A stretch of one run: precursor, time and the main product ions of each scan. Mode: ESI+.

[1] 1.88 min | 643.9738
mz=622.0360 rel=76
mz=602.0202 rel=100
mz=547.3143 rel=50
mz=539.9928 rel=50
mz=502.0041 rel=40
mz=449.0704 rel=44
mz=431.0692 rel=39
mz=343.0933 rel=46
mz=332.8344 rel=39
mz=309.1998 rel=46
mz=272.9258 rel=39
mz=272.0248 rel=41
mz=212.9733 rel=41
mz=157.0936 rel=47

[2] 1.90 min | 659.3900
mz=659.3902 rel=100
mz=657.3557 rel=7
mz=654.9972 rel=5
mz=622.0274 rel=7
mz=546.3150 rel=9
mz=449.2583 rel=14
mz=352.2003 rel=10
mz=349.6785 rel=5
mz=267.1435 rel=5
mz=195.1129 rel=5
mz=183.1482 rel=6
mz=167.1202 rel=7
mz=156.0777 rel=9
mz=86.0931 rel=7

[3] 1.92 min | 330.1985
mz=330.1994 rel=65
mz=312.1937 rel=18
mz=294.1801 rel=16
mz=274.1574 rel=66
mz=255.1460 rel=14
mz=225.1299 rel=20
mz=211.1451 rel=74
mz=195.1140 rel=16
mz=183.1494 rel=79
mz=156.0772 rel=100
mz=126.0550 rel=25
mz=110.0714 rel=14
mz=98.0596 rel=19
mz=86.0958 rel=87

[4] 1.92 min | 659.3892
mz=659.3890 rel=100
mz=657.3363 rel=7
mz=657.1143 rel=7
mz=546.3040 rel=26
mz=450.1958 rel=7
mz=449.2480 rel=23
mz=431.2419 rel=14
mz=363.2483 rel=11
mz=339.1866 rel=6
mz=308.2027 rel=11
mz=294.1998 rel=12
mz=183.1493 rel=29
mz=156.0730 rel=14
mz=126.0593 rel=12

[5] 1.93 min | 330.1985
mz=330.1987 rel=65
mz=312.1918 rel=20
mz=294.1807 rel=14
mz=274.1583 rel=74
mz=255.1454 rel=16
mz=225.1306 rel=20
mz=211.1443 rel=59
mz=195.1138 rel=14
mz=183.1497 rel=82
mz=156.0769 rel=100
mz=126.0546 rel=26
mz=110.0705 rel=21
mz=98.0602 rel=19
mz=86.0959 rel=84

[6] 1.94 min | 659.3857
mz=659.3874 rel=100
mz=657.3409 rel=7
mz=547.3317 rel=5
mz=546.3042 rel=24
mz=450.2542 rel=12
mz=449.2553 rel=21
mz=409.2478 rel=6
mz=352.2005 rel=12
mz=312.1925 rel=9
mz=308.2085 rel=11
mz=294.1805 rel=8
mz=215.1416 rel=6
mz=211.1446 rel=13
mz=183.1476 rel=7

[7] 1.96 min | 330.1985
mz=330.1989 rel=56
mz=312.1912 rel=17
mz=294.1810 rel=18
mz=274.1577 rel=65
mz=255.1465 rel=14
mz=225.1300 rel=20
mz=211.1447 rel=71
mz=195.1123 rel=16
mz=183.1495 rel=81
mz=156.0771 rel=100
mz=126.0544 rel=28
mz=110.0708 rel=16
mz=98.0597 rel=16
mz=86.0959 rel=71

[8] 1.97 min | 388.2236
mz=371.2021 rel=25
mz=371.1438 rel=18
mz=359.2114 rel=22
mz=332.1876 rel=55
mz=331.6779 rel=61
mz=331.3237 rel=22
mz=272.1254 rel=76
mz=226.1195 rel=41
mz=212.1470 rel=28
mz=211.1456 rel=100
mz=211.1087 rel=23
mz=183.1533 rel=20
mz=160.1135 rel=19
mz=86.0957 rel=33

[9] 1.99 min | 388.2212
mz=388.2192 rel=55
mz=332.1782 rel=33
mz=331.6801 rel=100
mz=283.1550 rel=10
mz=272.1268 rel=34
mz=226.1165 rel=20
mz=212.1563 rel=8
mz=211.1426 rel=33
mz=196.1080 rel=6
mz=184.1507 rel=10
mz=183.1481 rel=36
mz=156.0757 rel=7
mz=98.0616 rel=10
mz=86.0949 rel=18

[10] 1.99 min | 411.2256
mz=411.2205 rel=46
mz=402.2229 rel=36
mz=394.2186 rel=12
mz=393.7162 rel=78
mz=393.2153 rel=100
mz=369.2076 rel=39
mz=352.1996 rel=24
mz=330.6957 rel=15
mz=309.1873 rel=14
mz=306.0751 rel=13
mz=230.1380 rel=49
mz=215.1411 rel=14
mz=212.1325 rel=47
mz=156.0754 rel=66

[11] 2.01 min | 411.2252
mz=411.2301 rel=28
mz=402.7170 rel=31
mz=402.2188 rel=18
mz=394.2153 rel=10
mz=393.7153 rel=63
mz=393.2135 rel=100
mz=369.7095 rel=10
mz=369.2036 rel=26
mz=352.1985 rel=10
mz=330.1987 rel=17
mz=230.1393 rel=39
mz=212.1307 rel=10
mz=195.1157 rel=10
mz=156.0768 rel=39

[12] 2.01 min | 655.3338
mz=655.3306 rel=100
mz=546.2997 rel=29
mz=519.1129 rel=13
mz=449.2533 rel=38
mz=352.1984 rel=18
mz=339.1042 rel=17
mz=337.1040 rel=29
mz=312.1937 rel=12
mz=279.9733 rel=12
mz=265.0798 rel=16
mz=211.1410 rel=15
mz=195.1156 rel=15
mz=183.1516 rel=20
mz=156.0744 rel=25

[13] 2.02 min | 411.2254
mz=411.2247 rel=22
mz=402.7203 rel=28
mz=402.2190 rel=29
mz=393.7149 rel=65
mz=393.2146 rel=100
mz=369.7021 rel=11
mz=369.1987 rel=10
mz=352.1951 rel=9
mz=337.1729 rel=8
mz=309.1816 rel=22
mz=230.1345 rel=19
mz=212.1340 rel=9
mz=156.0772 rel=28
mz=110.0689 rel=8

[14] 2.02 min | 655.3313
mz=655.3343 rel=100
mz=546.3102 rel=20
mz=493.2859 rel=24
mz=449.2525 rel=76
mz=352.1972 rel=27
mz=339.0847 rel=19
mz=337.1029 rel=23
mz=312.1959 rel=25
mz=265.0826 rel=19
mz=255.1432 rel=17
mz=211.1463 rel=32
mz=195.1158 rel=27
mz=183.1522 rel=22
mz=156.0770 rel=46

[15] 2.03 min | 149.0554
mz=149.0593 rel=100
mz=138.0016 rel=8
mz=132.1030 rel=8
mz=132.0544 rel=10
mz=132.0014 rel=5
mz=130.0092 rel=7
mz=121.0225 rel=6
mz=106.0346 rel=5
mz=105.0327 rel=32
mz=98.0213 rel=11
mz=77.0362 rel=9

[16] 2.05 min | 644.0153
mz=644.0118 rel=100
mz=641.0151 rel=14
mz=622.0232 rel=13
mz=603.0196 rel=5
mz=602.0257 rel=10
mz=458.1733 rel=5
mz=450.2562 rel=7
mz=449.2588 rel=9
mz=330.1970 rel=5
mz=243.9418 rel=7
mz=240.1028 rel=5
mz=215.0271 rel=6
mz=195.1115 rel=4
mz=192.9330 rel=5

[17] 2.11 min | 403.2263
mz=394.7297 rel=20
mz=394.2221 rel=23
mz=386.2112 rel=14
mz=385.7156 rel=46
mz=385.2148 rel=100
mz=376.6997 rel=17
mz=376.2119 rel=19
mz=337.0620 rel=15
mz=330.1992 rel=33
mz=275.1775 rel=18
mz=273.1183 rel=18
mz=214.1463 rel=60
mz=156.0749 rel=51
mz=140.1103 rel=26

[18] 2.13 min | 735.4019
mz=735.4010 rel=100
mz=518.0590 rel=8
mz=477.0659 rel=9
mz=372.2021 rel=10
mz=371.1952 rel=36
mz=365.2302 rel=12
mz=274.1372 rel=9
mz=266.1486 rel=15
mz=248.1407 rel=8
mz=196.1200 rel=11
mz=195.1115 rel=13
mz=169.0995 rel=23
mz=141.1019 rel=17
mz=127.0422 rel=8

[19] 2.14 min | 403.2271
mz=403.2299 rel=17
mz=394.7169 rel=31
mz=394.2238 rel=75
mz=385.7200 rel=47
mz=385.2147 rel=100
mz=376.7148 rel=28
mz=376.2103 rel=22
mz=330.2079 rel=11
mz=284.1516 rel=10
mz=214.1448 rel=68
mz=195.1124 rel=11
mz=178.1216 rel=14
mz=156.0764 rel=17
mz=126.0555 rel=10

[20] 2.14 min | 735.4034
mz=735.4010 rel=100
mz=550.3396 rel=11
mz=463.2947 rel=10
mz=372.1991 rel=16
mz=371.1922 rel=77
mz=365.2202 rel=19
mz=294.1831 rel=11
mz=275.1455 rel=14
mz=274.1410 rel=14
mz=266.2077 rel=11
mz=266.1463 rel=10
mz=195.1206 rel=10
mz=171.1129 rel=12
mz=169.1019 rel=19

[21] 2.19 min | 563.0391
mz=542.2462 rel=9
mz=520.1135 rel=8
mz=490.9169 rel=12
mz=474.2589 rel=8
mz=385.2112 rel=7
mz=295.1623 rel=8
mz=294.0219 rel=15
mz=293.0121 rel=100
mz=272.0355 rel=7
mz=229.1212 rel=9
mz=212.1214 rel=7
mz=176.0856 rel=9
mz=156.0112 rel=9
mz=134.9444 rel=11

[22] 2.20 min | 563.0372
mz=558.0123 rel=6
mz=547.3191 rel=6
mz=493.8633 rel=7
mz=355.6700 rel=7
mz=345.0055 rel=8
mz=311.0269 rel=7
mz=295.0129 rel=17
mz=294.0204 rel=28
mz=293.0161 rel=100
mz=272.0022 rel=8
mz=271.0312 rel=29
mz=216.0393 rel=8
mz=156.0143 rel=12
mz=144.0677 rel=7

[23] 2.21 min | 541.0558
mz=408.6965 rel=8
mz=407.1298 rel=6
mz=393.3039 rel=6
mz=366.3669 rel=5
mz=289.0303 rel=5
mz=273.0377 rel=9
mz=272.0345 rel=32
mz=271.0320 rel=100
mz=269.1366 rel=11
mz=242.9191 rel=6
mz=186.0770 rel=7
mz=156.0113 rel=52
mz=129.0704 rel=6
mz=108.0447 rel=5

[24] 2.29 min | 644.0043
mz=643.9977 rel=100
mz=642.3098 rel=10
mz=641.0140 rel=16
mz=611.3297 rel=9
mz=602.0268 rel=20
mz=464.8725 rel=12
mz=447.4053 rel=9
mz=418.9971 rel=11
mz=389.1012 rel=9
mz=363.4272 rel=8
mz=336.1171 rel=9
mz=245.0538 rel=8
mz=183.1476 rel=9
mz=183.0887 rel=8

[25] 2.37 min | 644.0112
mz=644.0104 rel=100
mz=641.0005 rel=6
mz=605.7892 rel=7
mz=602.0252 rel=14
mz=562.0226 rel=6
mz=489.3982 rel=6
mz=435.9781 rel=6
mz=427.0399 rel=7
mz=380.9697 rel=5
mz=313.0888 rel=7
mz=258.9671 rel=6
mz=204.0840 rel=6
mz=171.1110 rel=7
mz=169.0993 rel=6

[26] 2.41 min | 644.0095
mz=644.0128 rel=100
mz=641.9630 rel=4
mz=641.5093 rel=4
mz=641.0125 rel=5
mz=640.9820 rel=5
mz=620.2744 rel=5
mz=603.0137 rel=5
mz=602.0198 rel=11
mz=543.9979 rel=5
mz=540.9600 rel=5
mz=414.0570 rel=4
mz=253.1011 rel=5
mz=211.2064 rel=4
mz=148.0449 rel=5

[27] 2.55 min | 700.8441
mz=670.4209 rel=23
mz=644.0112 rel=18
mz=643.9799 rel=18
mz=444.2351 rel=17
mz=367.1420 rel=21
mz=366.1412 rel=65
mz=204.0846 rel=87
mz=181.0952 rel=15
mz=168.0650 rel=43
mz=139.0596 rel=15
mz=138.0556 rel=100
mz=127.0385 rel=20
mz=98.0595 rel=13
mz=84.0432 rel=16

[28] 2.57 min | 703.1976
mz=703.1952 rel=43
mz=668.1819 rel=8
mz=645.0125 rel=8
mz=644.0139 rel=27
mz=444.2458 rel=8
mz=352.1068 rel=11
mz=334.0954 rel=17
mz=208.0580 rel=32
mz=204.0856 rel=13
mz=190.0513 rel=16
mz=186.0743 rel=8
mz=163.0580 rel=13
mz=162.0562 rel=100
mz=126.0559 rel=13

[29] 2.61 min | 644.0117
mz=644.0088 rel=100
mz=642.2775 rel=7
mz=640.9975 rel=15
mz=602.0154 rel=5
mz=591.9288 rel=6
mz=581.8998 rel=5
mz=500.1411 rel=5
mz=496.1671 rel=5
mz=426.7478 rel=6
mz=422.1989 rel=5
mz=417.1610 rel=5
mz=405.1531 rel=5
mz=392.2345 rel=5
mz=329.1517 rel=5

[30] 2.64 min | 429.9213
mz=391.8904 rel=19
mz=391.2354 rel=21
mz=362.7078 rel=20
mz=321.6967 rel=18
mz=314.1830 rel=29
mz=294.1853 rel=16
mz=266.1749 rel=14
mz=211.1461 rel=53
mz=195.1125 rel=14
mz=183.1492 rel=45
mz=156.0765 rel=100
mz=139.0625 rel=16
mz=110.0703 rel=49
mz=86.0969 rel=29

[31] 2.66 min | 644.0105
mz=644.0104 rel=100
mz=640.9976 rel=46
mz=628.3602 rel=9
mz=603.3906 rel=10
mz=603.0556 rel=10
mz=602.0156 rel=19
mz=552.5033 rel=9
mz=527.5657 rel=10
mz=513.2036 rel=9
mz=453.4016 rel=11
mz=371.1453 rel=10
mz=310.9056 rel=9
mz=237.1313 rel=10
mz=147.0479 rel=11

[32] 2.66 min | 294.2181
mz=294.2147 rel=84
mz=279.1500 rel=8
mz=278.1952 rel=18
mz=277.1885 rel=16
mz=266.0814 rel=7
mz=228.9749 rel=8
mz=226.0596 rel=8
mz=223.1438 rel=37
mz=207.1186 rel=12
mz=206.1203 rel=100
mz=206.0650 rel=7
mz=191.0783 rel=7
mz=120.0794 rel=8
mz=107.0485 rel=24

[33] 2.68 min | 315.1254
mz=211.0644 rel=4
mz=192.9931 rel=4
mz=182.8642 rel=6
mz=150.0654 rel=9
mz=149.0597 rel=100
mz=121.0838 rel=12
mz=120.0815 rel=17
mz=105.0323 rel=8

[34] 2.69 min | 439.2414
mz=439.2449 rel=12
mz=295.2186 rel=9
mz=294.2163 rel=48
mz=292.2027 rel=25
mz=278.1934 rel=8
mz=277.1918 rel=11
mz=275.1755 rel=5
mz=223.1443 rel=13
mz=207.1203 rel=11
mz=206.1183 rel=58
mz=204.1027 rel=24
mz=148.0469 rel=7
mz=147.0438 rel=100
mz=119.0491 rel=15

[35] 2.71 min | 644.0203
mz=641.0280 rel=81
mz=567.1309 rel=51
mz=522.0127 rel=58
mz=503.2582 rel=78
mz=488.5772 rel=54
mz=469.0013 rel=54
mz=454.0070 rel=51
mz=373.0799 rel=69
mz=347.1974 rel=51
mz=334.1197 rel=61
mz=329.0766 rel=51
mz=308.0811 rel=61
mz=301.1379 rel=51
mz=183.1474 rel=100

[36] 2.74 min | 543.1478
mz=543.1478 rel=100
mz=540.2833 rel=7
mz=526.1577 rel=5
mz=525.1373 rel=8
mz=505.0283 rel=5
mz=433.6592 rel=5
mz=361.0869 rel=9
mz=359.0573 rel=6
mz=357.2218 rel=5
mz=308.0464 rel=5
mz=244.2558 rel=5
mz=209.0952 rel=5
mz=177.1135 rel=5
mz=84.0813 rel=5

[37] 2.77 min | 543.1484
mz=543.1506 rel=100
mz=541.3078 rel=6
mz=540.3280 rel=18
mz=540.2809 rel=13
mz=526.1451 rel=12
mz=452.4566 rel=6
mz=323.1002 rel=6
mz=309.0959 rel=7
mz=256.0266 rel=6
mz=206.0390 rel=8
mz=205.0539 rel=7
mz=149.0601 rel=6
mz=147.0449 rel=21
mz=123.0413 rel=6

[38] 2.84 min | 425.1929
mz=425.1910 rel=40
mz=423.2603 rel=10
mz=330.1028 rel=8
mz=304.1399 rel=18
mz=303.1328 rel=100
mz=257.1053 rel=8
mz=254.1204 rel=8
mz=244.0962 rel=8
mz=215.9665 rel=8
mz=183.1477 rel=17
mz=179.0470 rel=9
mz=169.0774 rel=9
mz=168.0690 rel=8
mz=146.0554 rel=7

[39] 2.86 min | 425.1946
mz=425.1972 rel=48
mz=401.2518 rel=7
mz=341.0916 rel=5
mz=337.2014 rel=6
mz=304.1401 rel=27
mz=303.1342 rel=100
mz=303.0594 rel=6
mz=258.1397 rel=7
mz=245.1265 rel=7
mz=238.1564 rel=5
mz=235.1057 rel=9
mz=195.1123 rel=7
mz=174.0403 rel=7
mz=145.0302 rel=5

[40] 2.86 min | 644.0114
mz=644.0086 rel=100
mz=642.0132 rel=10
mz=641.0101 rel=16
mz=602.0155 rel=14
mz=575.0958 rel=12
mz=562.0043 rel=12
mz=494.9544 rel=10
mz=265.0259 rel=9
mz=258.0503 rel=10
mz=233.0479 rel=11
mz=216.0005 rel=10
mz=188.0737 rel=10
mz=140.0760 rel=11
mz=120.0836 rel=17

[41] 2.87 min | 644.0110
mz=644.0090 rel=100
mz=622.0275 rel=12
mz=602.0314 rel=8
mz=579.9483 rel=7
mz=550.7972 rel=9
mz=384.0749 rel=8
mz=329.1584 rel=8
mz=253.1181 rel=7
mz=215.1798 rel=8
mz=213.1248 rel=7
mz=205.1065 rel=10
mz=156.0804 rel=9
mz=141.0944 rel=7
mz=117.0565 rel=7

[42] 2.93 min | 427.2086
mz=427.2025 rel=17
mz=304.1379 rel=40
mz=303.1360 rel=24
mz=302.1645 rel=22
mz=301.1576 rel=96
mz=300.1897 rel=13
mz=284.0270 rel=13
mz=239.1238 rel=11
mz=220.9984 rel=11
mz=180.1015 rel=40
mz=156.0754 rel=17
mz=153.0742 rel=21
mz=139.0620 rel=100
mz=86.0989 rel=17

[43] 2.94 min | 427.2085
mz=427.2072 rel=38
mz=370.7159 rel=5
mz=363.2161 rel=5
mz=321.1823 rel=5
mz=304.1427 rel=39
mz=303.1347 rel=24
mz=302.1551 rel=16
mz=301.1556 rel=53
mz=182.1070 rel=6
mz=181.1053 rel=5
mz=180.1017 rel=18
mz=174.0929 rel=5
mz=154.0830 rel=5
mz=139.0612 rel=100

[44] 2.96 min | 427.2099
mz=427.2061 rel=43
mz=391.8801 rel=8
mz=305.1406 rel=12
mz=304.1420 rel=37
mz=303.1333 rel=43
mz=302.1581 rel=11
mz=301.1538 rel=66
mz=258.1340 rel=7
mz=217.0946 rel=6
mz=182.0985 rel=5
mz=180.1019 rel=18
mz=140.0628 rel=5
mz=139.0618 rel=100
mz=122.0592 rel=10

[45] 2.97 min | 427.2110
mz=427.2059 rel=100
mz=425.1953 rel=6
mz=329.0147 rel=6
mz=305.1440 rel=15
mz=304.1392 rel=58
mz=303.1333 rel=70
mz=302.1542 rel=6
mz=301.1546 rel=44
mz=244.1112 rel=6
mz=180.1049 rel=17
mz=162.9869 rel=7
mz=151.0743 rel=5
mz=140.0636 rel=9
mz=139.0621 rel=95

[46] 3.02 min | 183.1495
mz=183.1509 rel=61
mz=170.0453 rel=9
mz=161.1011 rel=9
mz=159.9676 rel=11
mz=159.0513 rel=6
mz=157.1479 rel=7
mz=156.1382 rel=100
mz=141.9585 rel=9
mz=123.0226 rel=9
mz=116.0003 rel=6
mz=113.9617 rel=10
mz=97.9687 rel=11
mz=93.0388 rel=9
mz=79.0084 rel=6

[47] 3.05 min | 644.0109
mz=644.0068 rel=100
mz=641.0039 rel=9
mz=622.0296 rel=7
mz=602.0153 rel=6
mz=538.4988 rel=6
mz=538.1576 rel=6
mz=476.0408 rel=6
mz=451.6859 rel=6
mz=376.1579 rel=5
mz=308.0551 rel=6
mz=283.1424 rel=6
mz=271.2014 rel=9
mz=254.9212 rel=6
mz=155.1150 rel=5

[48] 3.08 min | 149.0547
mz=135.0466 rel=90
mz=130.0816 rel=53
mz=126.9721 rel=39
mz=125.9605 rel=71
mz=105.0318 rel=100

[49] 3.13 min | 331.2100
mz=331.2111 rel=100
mz=329.1921 rel=20
mz=316.1161 rel=4
mz=296.1814 rel=4
mz=246.1281 rel=4
mz=236.9155 rel=3
mz=215.7702 rel=6
mz=210.8975 rel=3
mz=175.0314 rel=4
mz=163.0398 rel=10
mz=149.0598 rel=39
mz=149.0301 rel=4
mz=131.0075 rel=4
mz=105.0305 rel=4

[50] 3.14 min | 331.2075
mz=331.2100 rel=100
mz=329.1937 rel=15
mz=328.9339 rel=2
mz=316.1917 rel=4
mz=297.2205 rel=3
mz=274.1769 rel=3
mz=207.1272 rel=3
mz=177.1609 rel=2
mz=163.0379 rel=5
mz=153.0883 rel=2
mz=150.0670 rel=2
mz=149.0595 rel=51
mz=145.0332 rel=2
mz=99.1136 rel=2

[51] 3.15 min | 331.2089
mz=331.2104 rel=100
mz=329.1977 rel=6
mz=286.0108 rel=2
mz=263.0701 rel=2
mz=257.0380 rel=2
mz=207.0673 rel=2
mz=199.1321 rel=2
mz=195.1149 rel=2
mz=182.0325 rel=2
mz=150.0664 rel=3
mz=149.0599 rel=31
mz=120.0795 rel=2
mz=105.0328 rel=2
mz=87.1018 rel=2

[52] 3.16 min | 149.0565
mz=149.0590 rel=100
mz=135.0492 rel=7
mz=134.0435 rel=9
mz=131.9809 rel=7
mz=122.0104 rel=4
mz=117.0309 rel=6
mz=105.0331 rel=11
mz=95.0512 rel=12
mz=84.9597 rel=8
mz=81.0328 rel=5

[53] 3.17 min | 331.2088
mz=331.2090 rel=100
mz=329.1962 rel=6
mz=256.0264 rel=3
mz=232.9467 rel=3
mz=195.0300 rel=2
mz=192.0807 rel=2
mz=174.1940 rel=3
mz=150.0641 rel=2
mz=149.0608 rel=33
mz=143.9506 rel=2
mz=128.0396 rel=3
mz=105.0346 rel=3
mz=97.0687 rel=2
mz=95.0846 rel=2

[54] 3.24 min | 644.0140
mz=644.0110 rel=100
mz=641.5533 rel=10
mz=641.0215 rel=15
mz=629.2090 rel=8
mz=602.9665 rel=10
mz=602.0161 rel=16
mz=542.9897 rel=7
mz=526.6599 rel=10
mz=486.1137 rel=8
mz=443.8135 rel=8
mz=339.0394 rel=10
mz=335.2087 rel=11
mz=229.1566 rel=8
mz=146.0360 rel=8

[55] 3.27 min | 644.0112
mz=644.0085 rel=100
mz=642.2864 rel=14
mz=642.1639 rel=14
mz=641.0071 rel=21
mz=640.9467 rel=9
mz=602.0312 rel=10
mz=580.3466 rel=9
mz=543.9159 rel=8
mz=468.0161 rel=8
mz=442.1669 rel=7
mz=373.9862 rel=10
mz=273.0463 rel=8
mz=252.9405 rel=7
mz=229.1612 rel=10

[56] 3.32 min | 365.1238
mz=363.2848 rel=100
mz=363.1732 rel=32
mz=361.7752 rel=28
mz=341.0907 rel=50
mz=329.0184 rel=25
mz=313.2125 rel=31
mz=284.1627 rel=24
mz=255.1484 rel=25
mz=234.2156 rel=23
mz=227.1815 rel=25
mz=165.0021 rel=23
mz=164.9050 rel=24
mz=107.0524 rel=23
mz=106.0500 rel=23

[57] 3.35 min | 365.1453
mz=363.2810 rel=100
mz=363.2314 rel=61
mz=311.1484 rel=61
mz=276.0621 rel=36
mz=272.1320 rel=42
mz=268.0481 rel=41
mz=248.9765 rel=62
mz=218.1316 rel=39
mz=207.1223 rel=56
mz=204.1054 rel=36
mz=180.9668 rel=36
mz=176.0366 rel=44
mz=126.0905 rel=39
mz=105.0703 rel=39

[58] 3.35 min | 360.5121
mz=324.1927 rel=55
mz=308.9888 rel=44
mz=269.0775 rel=50
mz=255.1202 rel=100
mz=252.1223 rel=52
mz=250.0603 rel=47
mz=247.9337 rel=45
mz=200.1564 rel=52
mz=189.0107 rel=53
mz=170.9032 rel=44
mz=164.0799 rel=44
mz=151.1237 rel=60
mz=124.0873 rel=44
mz=85.0630 rel=44

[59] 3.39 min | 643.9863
mz=641.5126 rel=35
mz=641.3484 rel=44
mz=641.0104 rel=100
mz=640.6907 rel=49
mz=622.0270 rel=57
mz=572.2333 rel=36
mz=548.8848 rel=36
mz=441.1508 rel=41
mz=426.2243 rel=45
mz=345.0782 rel=38
mz=236.0743 rel=37
mz=216.9808 rel=34
mz=158.9992 rel=41
mz=149.0616 rel=36

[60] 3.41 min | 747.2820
mz=623.0469 rel=7
mz=584.1038 rel=8
mz=537.2424 rel=10
mz=483.2934 rel=7
mz=475.6850 rel=7
mz=468.7947 rel=6
mz=462.7753 rel=8
mz=434.1724 rel=31
mz=433.1728 rel=100
mz=388.1355 rel=6
mz=371.9930 rel=6
mz=257.1227 rel=7
mz=204.0779 rel=7
mz=177.0489 rel=6

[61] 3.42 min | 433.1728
mz=433.1779 rel=100
mz=431.2554 rel=10
mz=430.6708 rel=10
mz=403.0005 rel=13
mz=329.0871 rel=8
mz=309.0797 rel=8
mz=227.9314 rel=10
mz=187.1295 rel=11
mz=181.0168 rel=9
mz=164.0264 rel=9
mz=148.0160 rel=8
mz=116.0673 rel=10
mz=101.9016 rel=8
mz=84.0815 rel=7

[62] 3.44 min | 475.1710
mz=475.1709 rel=17
mz=443.0118 rel=10
mz=377.1627 rel=11
mz=372.9664 rel=10
mz=328.9877 rel=10
mz=300.1378 rel=20
mz=299.1381 rel=100
mz=271.1448 rel=10
mz=258.1434 rel=11
mz=231.9319 rel=12
mz=212.1369 rel=15
mz=206.0810 rel=10
mz=197.1131 rel=10
mz=168.0816 rel=18

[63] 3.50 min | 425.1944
mz=425.1971 rel=14
mz=371.9666 rel=10
mz=366.0189 rel=13
mz=350.2514 rel=14
mz=293.1183 rel=12
mz=267.1103 rel=10
mz=237.0562 rel=8
mz=234.1046 rel=10
mz=208.1078 rel=8
mz=139.0616 rel=100
mz=124.0782 rel=11
mz=116.0756 rel=8
mz=113.0292 rel=9
mz=104.0481 rel=10

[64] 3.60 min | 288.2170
mz=288.2196 rel=100
mz=285.0840 rel=13
mz=265.1352 rel=10
mz=218.0443 rel=9
mz=200.0828 rel=11
mz=189.0172 rel=9
mz=183.1349 rel=8
mz=177.0030 rel=9
mz=172.0643 rel=11
mz=155.0665 rel=10
mz=144.9664 rel=13
mz=130.0627 rel=10
mz=121.0795 rel=11
mz=85.0281 rel=55

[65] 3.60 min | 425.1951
mz=423.1679 rel=9
mz=423.0294 rel=9
mz=417.9938 rel=9
mz=367.1226 rel=9
mz=349.1245 rel=8
mz=340.1163 rel=9
mz=310.9890 rel=9
mz=285.2371 rel=9
mz=225.1608 rel=9
mz=175.0556 rel=10
mz=171.0016 rel=9
mz=140.0595 rel=9
mz=139.0627 rel=100
mz=118.0528 rel=8

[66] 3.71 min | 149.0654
mz=106.0390 rel=32
mz=105.0322 rel=100
mz=98.0170 rel=39
mz=97.9905 rel=32

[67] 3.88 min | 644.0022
mz=644.0112 rel=100
mz=641.0045 rel=24
mz=602.0359 rel=12
mz=593.6972 rel=7
mz=580.4828 rel=8
mz=540.4490 rel=7
mz=415.3243 rel=11
mz=413.2972 rel=7
mz=295.8947 rel=8
mz=229.1576 rel=8
mz=224.0265 rel=8
mz=211.1472 rel=11
mz=201.1155 rel=7
mz=148.0736 rel=7

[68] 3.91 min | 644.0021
mz=641.0037 rel=100
mz=603.0262 rel=67
mz=572.6977 rel=52
mz=519.0090 rel=59
mz=481.9772 rel=63
mz=433.3312 rel=81
mz=433.2751 rel=52
mz=397.3127 rel=67
mz=341.2194 rel=63
mz=291.0296 rel=52
mz=236.1850 rel=52
mz=215.1812 rel=72
mz=186.0720 rel=52
mz=183.0505 rel=56

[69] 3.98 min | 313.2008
mz=303.1307 rel=7
mz=269.0520 rel=7
mz=249.2474 rel=7
mz=241.1323 rel=5
mz=197.0750 rel=6
mz=186.1099 rel=7
mz=157.9606 rel=9
mz=157.1037 rel=9
mz=155.0752 rel=5
mz=149.0581 rel=100
mz=144.0983 rel=8
mz=137.0627 rel=6
mz=105.0330 rel=14
mz=81.0695 rel=5

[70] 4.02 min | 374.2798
mz=355.2667 rel=100
mz=339.0068 rel=21
mz=337.2556 rel=22
mz=291.2058 rel=20
mz=261.1841 rel=16
mz=195.1379 rel=30
mz=175.1478 rel=14
mz=171.1143 rel=14
mz=161.1279 rel=17
mz=147.1203 rel=14
mz=135.1159 rel=16
mz=133.1053 rel=17
mz=121.0989 rel=15
mz=95.0168 rel=20

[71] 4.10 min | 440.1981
mz=380.0993 rel=4
mz=326.1110 rel=5
mz=325.1092 rel=15
mz=298.2087 rel=4
mz=294.0529 rel=4
mz=293.0791 rel=6
mz=292.0744 rel=6
mz=179.1123 rel=4
mz=178.0593 rel=9
mz=177.0538 rel=100
mz=146.0337 rel=5
mz=145.0282 rel=21
mz=117.0392 rel=8
mz=98.0611 rel=4

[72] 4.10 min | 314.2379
mz=265.1321 rel=5
mz=259.1353 rel=5
mz=255.1586 rel=24
mz=225.1380 rel=8
mz=194.9461 rel=5
mz=185.9803 rel=7
mz=182.0339 rel=5
mz=150.0638 rel=16
mz=149.0591 rel=100
mz=148.9833 rel=6
mz=114.1290 rel=34
mz=105.0298 rel=6
mz=85.0282 rel=26
mz=83.0419 rel=5

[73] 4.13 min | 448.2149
mz=330.1082 rel=100
mz=329.1987 rel=15
mz=322.1027 rel=21
mz=321.1018 rel=65
mz=313.0558 rel=15
mz=312.0984 rel=23
mz=311.1868 rel=31
mz=239.0885 rel=11
mz=239.0640 rel=18
mz=185.0140 rel=12
mz=175.0407 rel=14
mz=145.0370 rel=13
mz=129.0562 rel=29
mz=111.0431 rel=13

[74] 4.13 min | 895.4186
mz=895.4205 rel=100
mz=603.3081 rel=7
mz=554.2651 rel=10
mz=537.1851 rel=8
mz=475.2836 rel=8
mz=457.2465 rel=13
mz=357.9908 rel=7
mz=329.2025 rel=21
mz=313.0719 rel=9
mz=312.1956 rel=7
mz=311.1926 rel=42
mz=293.1795 rel=16
mz=267.0086 rel=11
mz=211.0319 rel=8

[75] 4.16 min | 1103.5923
mz=954.5250 rel=9
mz=651.2584 rel=11
mz=637.5557 rel=9
mz=555.1459 rel=12
mz=419.3000 rel=11
mz=377.1827 rel=10
mz=255.2366 rel=11
mz=233.1437 rel=9
mz=232.1546 rel=10
mz=232.1211 rel=15
mz=231.1234 rel=100
mz=214.1169 rel=13
mz=213.1128 rel=65
mz=135.1159 rel=8

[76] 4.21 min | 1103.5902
mz=669.3067 rel=6
mz=377.1810 rel=23
mz=341.1555 rel=9
mz=293.1270 rel=8
mz=256.2331 rel=8
mz=255.2313 rel=15
mz=239.0914 rel=8
mz=232.1241 rel=15
mz=231.1234 rel=100
mz=219.2127 rel=7
mz=213.1130 rel=69
mz=147.0626 rel=8
mz=129.0549 rel=6
mz=111.0424 rel=8

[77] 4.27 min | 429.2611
mz=429.2603 rel=100
mz=427.2929 rel=10
mz=396.1366 rel=6
mz=346.9322 rel=7
mz=344.0412 rel=7
mz=342.1381 rel=7
mz=299.9372 rel=6
mz=247.2140 rel=7
mz=175.1091 rel=8
mz=171.0815 rel=6
mz=146.0317 rel=10
mz=140.0896 rel=6
mz=136.0878 rel=6
mz=128.0148 rel=6

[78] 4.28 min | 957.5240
mz=841.2367 rel=9
mz=801.7512 rel=10
mz=733.0114 rel=8
mz=667.2764 rel=12
mz=505.2181 rel=8
mz=420.2947 rel=8
mz=377.1849 rel=36
mz=355.0969 rel=9
mz=299.1433 rel=10
mz=255.2251 rel=9
mz=233.1279 rel=9
mz=231.1248 rel=100
mz=214.1142 rel=9
mz=213.1132 rel=56

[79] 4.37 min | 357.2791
mz=357.2777 rel=100
mz=355.2710 rel=6
mz=275.1968 rel=10
mz=249.1826 rel=7
mz=229.1936 rel=10
mz=189.1644 rel=9
mz=175.1513 rel=6
mz=161.1350 rel=8
mz=149.0594 rel=6
mz=147.1140 rel=9
mz=109.1012 rel=10
mz=109.0657 rel=6
mz=107.0834 rel=6
mz=93.0687 rel=8

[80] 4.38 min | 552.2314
mz=552.2303 rel=15
mz=531.2164 rel=20
mz=530.2208 rel=42
mz=529.2150 rel=100
mz=512.2093 rel=16
mz=511.1990 rel=34
mz=493.1906 rel=25
mz=431.2412 rel=21
mz=414.2460 rel=34
mz=413.2390 rel=32
mz=396.2395 rel=14
mz=395.2313 rel=21
mz=367.0675 rel=12
mz=149.1313 rel=11

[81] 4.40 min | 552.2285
mz=531.2220 rel=14
mz=530.2291 rel=16
mz=529.2128 rel=100
mz=512.2089 rel=8
mz=511.2249 rel=19
mz=511.1971 rel=12
mz=493.1899 rel=24
mz=479.2083 rel=9
mz=449.2563 rel=11
mz=432.2516 rel=8
mz=431.2473 rel=21
mz=414.2368 rel=11
mz=413.2426 rel=25
mz=395.2255 rel=9

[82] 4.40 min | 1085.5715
mz=706.2355 rel=11
mz=697.4311 rel=10
mz=377.2342 rel=11
mz=341.1608 rel=13
mz=325.1913 rel=10
mz=307.1614 rel=10
mz=256.2073 rel=10
mz=237.2241 rel=16
mz=231.1240 rel=100
mz=231.0951 rel=22
mz=213.1129 rel=71
mz=177.0550 rel=13
mz=112.0518 rel=10
mz=85.0631 rel=23

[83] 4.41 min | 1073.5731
mz=617.3955 rel=13
mz=420.2936 rel=13
mz=419.3035 rel=19
mz=363.1700 rel=36
mz=293.1218 rel=16
mz=257.0997 rel=17
mz=255.2326 rel=15
mz=239.0911 rel=19
mz=231.1238 rel=42
mz=218.1152 rel=15
mz=217.1066 rel=100
mz=213.1145 rel=15
mz=199.0954 rel=60
mz=155.0694 rel=12

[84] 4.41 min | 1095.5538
mz=1095.5491 rel=100
mz=1093.0642 rel=13
mz=968.7105 rel=11
mz=950.4970 rel=17
mz=949.4788 rel=11
mz=898.1080 rel=14
mz=824.3271 rel=13
mz=677.2548 rel=15
mz=571.2247 rel=13
mz=469.2718 rel=17
mz=441.2851 rel=24
mz=221.0875 rel=10
mz=217.1110 rel=13
mz=161.9859 rel=10

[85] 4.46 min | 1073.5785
mz=491.2159 rel=9
mz=377.1822 rel=17
mz=363.1700 rel=18
mz=293.1244 rel=8
mz=273.2428 rel=8
mz=257.1017 rel=10
mz=255.2306 rel=21
mz=231.1234 rel=62
mz=218.1105 rel=9
mz=217.1068 rel=100
mz=213.1118 rel=41
mz=199.0976 rel=44
mz=129.0543 rel=11
mz=111.0420 rel=8

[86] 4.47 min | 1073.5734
mz=419.3058 rel=13
mz=377.1795 rel=16
mz=363.1647 rel=28
mz=327.1421 rel=12
mz=293.1200 rel=14
mz=273.2469 rel=15
mz=257.1036 rel=18
mz=255.2337 rel=32
mz=239.0936 rel=13
mz=232.1255 rel=13
mz=231.1229 rel=77
mz=217.1076 rel=100
mz=213.1125 rel=40
mz=199.0962 rel=53

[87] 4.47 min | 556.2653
mz=419.1257 rel=16
mz=374.2699 rel=17
mz=373.2707 rel=86
mz=358.1169 rel=15
mz=356.2656 rel=25
mz=355.2625 rel=100
mz=347.2047 rel=17
mz=329.1970 rel=40
mz=311.1943 rel=56
mz=291.0727 rel=20
mz=199.0961 rel=16
mz=185.1289 rel=16
mz=129.0555 rel=53
mz=85.0255 rel=45

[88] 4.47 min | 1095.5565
mz=1095.5573 rel=100
mz=1087.4619 rel=3
mz=979.3569 rel=3
mz=950.5042 rel=5
mz=949.5079 rel=7
mz=823.3253 rel=8
mz=692.2825 rel=3
mz=691.2850 rel=10
mz=677.2726 rel=4
mz=574.3226 rel=3
mz=546.2214 rel=3
mz=441.2808 rel=7
mz=427.2662 rel=6
mz=200.1036 rel=3

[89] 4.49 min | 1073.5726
mz=491.2112 rel=12
mz=377.1790 rel=13
mz=363.1622 rel=29
mz=293.1234 rel=9
mz=255.2312 rel=25
mz=239.0942 rel=10
mz=232.1235 rel=14
mz=231.1233 rel=44
mz=218.1124 rel=8
mz=217.1065 rel=100
mz=216.1349 rel=8
mz=213.1137 rel=42
mz=199.0947 rel=42
mz=129.0546 rel=17

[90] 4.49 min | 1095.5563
mz=1095.5483 rel=100
mz=955.5563 rel=8
mz=949.5048 rel=22
mz=773.0524 rel=8
mz=677.2601 rel=16
mz=662.2986 rel=8
mz=588.2905 rel=7
mz=531.1992 rel=13
mz=414.3106 rel=8
mz=301.0984 rel=6
mz=217.1166 rel=14
mz=213.1604 rel=7
mz=190.0538 rel=7
mz=147.0358 rel=7

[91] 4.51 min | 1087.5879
mz=565.3562 rel=4
mz=523.2397 rel=7
mz=505.2240 rel=7
mz=419.3036 rel=4
mz=377.1820 rel=31
mz=341.1577 rel=7
mz=293.1212 rel=6
mz=273.2421 rel=8
mz=255.2344 rel=10
mz=232.1260 rel=14
mz=231.1229 rel=100
mz=213.1125 rel=59
mz=129.0540 rel=5
mz=111.0442 rel=6

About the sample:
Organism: Homo sapiens
Mass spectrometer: impact
Study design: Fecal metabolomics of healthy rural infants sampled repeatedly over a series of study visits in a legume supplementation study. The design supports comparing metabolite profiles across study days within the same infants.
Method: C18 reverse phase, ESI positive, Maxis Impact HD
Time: day 12
Material: feces
Extract: ethanol-water (9:1)
Clinical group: healthy
Dataset: Malawi Legume Study
